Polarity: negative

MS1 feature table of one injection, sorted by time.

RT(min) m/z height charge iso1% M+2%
17.24 563.431 5.1e0 - - -
17.25 528.448 1.6e1 - - -
17.25 182.987 1.2e1 - - -
17.26 466.336 3.5e1 - - -
17.26 926.244 1.9e1 - - -
17.26 684.473 1.1e1 - - -
17.27 710.541 1.6e1 - - -
17.27 625.470 1.1e1 - - -
17.28 692.533 1.4e1 - - -
17.28 150.886 1.4e1 - - -
17.28 751.563 1.1e1 - - -
17.28 637.159 9.1e0 - - -
17.28 326.185 9.1e0 - - -
17.28 160.851 6.8e0 - - -
17.28 1001.241 1.2e1 - - -
17.29 236.814 2.8e1 - - -
17.29 713.168 2.4e1 - - -
17.29 325.188 2.1e1 - - -
17.29 693.510 1.0e1 - - -
17.29 859.565 9.1e0 - - -
17.30 220.824 2.3e1 - - -
17.30 753.514 1.0e1 - - -
17.30 701.477 9.1e0 - - -
17.30 625.455 8.1e0 - - -
17.31 569.424 1.0e1 - - -
17.33 160.919 6.1e0 - - -
17.34 423.331 4.1e0 - - -
17.34 168.984 9.1e0 - - -
17.34 132.991 7.1e0 - - -
17.35 216.851 1.4e1 - - -
17.35 667.496 1.4e1 - - -
17.35 118.928 1.0e1 - - -
17.37 485.278 3.1e1 - - -
17.37 495.331 1.7e1 - - -
17.37 339.195 1.7e1 - - -
17.37 572.437 1.3e1 - - -
17.38 920.679 8.1e0 - - -
17.39 425.095 1.0e1 - - -
17.40 132.902 2.5e1 - - -
17.40 235.817 2.0e1 - - -
17.40 195.811 1.5e1 - - -
17.41 925.227 2.8e1 - - -
17.41 1180.841 8.1e0 - - -
17.42 197.805 1.5e1 - - -
17.42 145.922 1.0e1 - - -
17.43 683.495 3.0e1 - - -
17.43 685.486 1.3e1 - - -
17.43 473.247 1.0e1 - - -
17.43 152.883 8.0e0 - - -
17.44 114.935 1.6e1 - - -
17.44 696.554 8.1e0 - - -
17.45 699.487 3.5e1 - - -
17.45 700.500 2.4e1 - - -
17.45 717.549 1.1e1 - - -
17.45 265.145 7.1e0 - - -
17.45 118.899 3.1e1 - - -
17.45 236.816 2.2e1 - - -
17.45 764.582 1.0e1 - - -
17.46 312.830 8.3e0 - - -
17.47 806.629 2.8e1 - - -
17.47 325.183 2.7e1 - - -
17.47 482.339 2.0e1 - - -
17.47 220.820 1.7e1 - - -
17.48 807.594 2.7e1 - - -
17.48 708.440 2.5e1 - - -
17.48 102.930 1.2e1 - - -
17.48 483.323 9.1e0 - - -
17.48 643.440 8.8e0 - - -
17.48 368.966 7.1e0 - - -
17.48 311.164 7.1e0 - - -
17.50 485.289 3.1e1 - - -
17.50 809.487 2.2e1 - - -
17.50 222.840 2.1e1 - - -
17.50 125.928 1.6e1 - - -
17.50 216.845 1.4e1 - - -
17.50 693.518 1.4e1 - - -
17.50 931.659 1.3e1 - - -
17.50 507.361 4.7e0 - - -
17.51 263.165 3.0e1 - - -
17.51 700.492 1.7e1 - - -
17.51 152.888 8.5e0 - - -
17.52 807.633 2.3e1 - - -
17.52 653.480 1.8e1 - - -
17.52 102.933 1.8e1 - - -
17.52 684.507 1.6e1 - - -
17.53 235.820 1.3e1 - - -
17.53 919.682 1.3e1 - - -
17.53 118.931 1.2e1 - - -
17.53 797.615 7.1e0 - - -
17.55 806.619 3.1e1 - - -
17.55 925.219 2.3e1 - - -
17.55 692.530 1.4e1 - - -
17.55 195.808 9.1e0 - - -
17.55 453.295 5.1e0 - - -
17.56 236.819 3.1e1 - - -
17.56 915.654 2.7e1 - - -
17.56 480.309 6.1e0 - - -
17.56 766.602 5.1e0 - - -
17.56 201.857 3.0e1 - - -
17.56 713.486 2.2e1 - - -
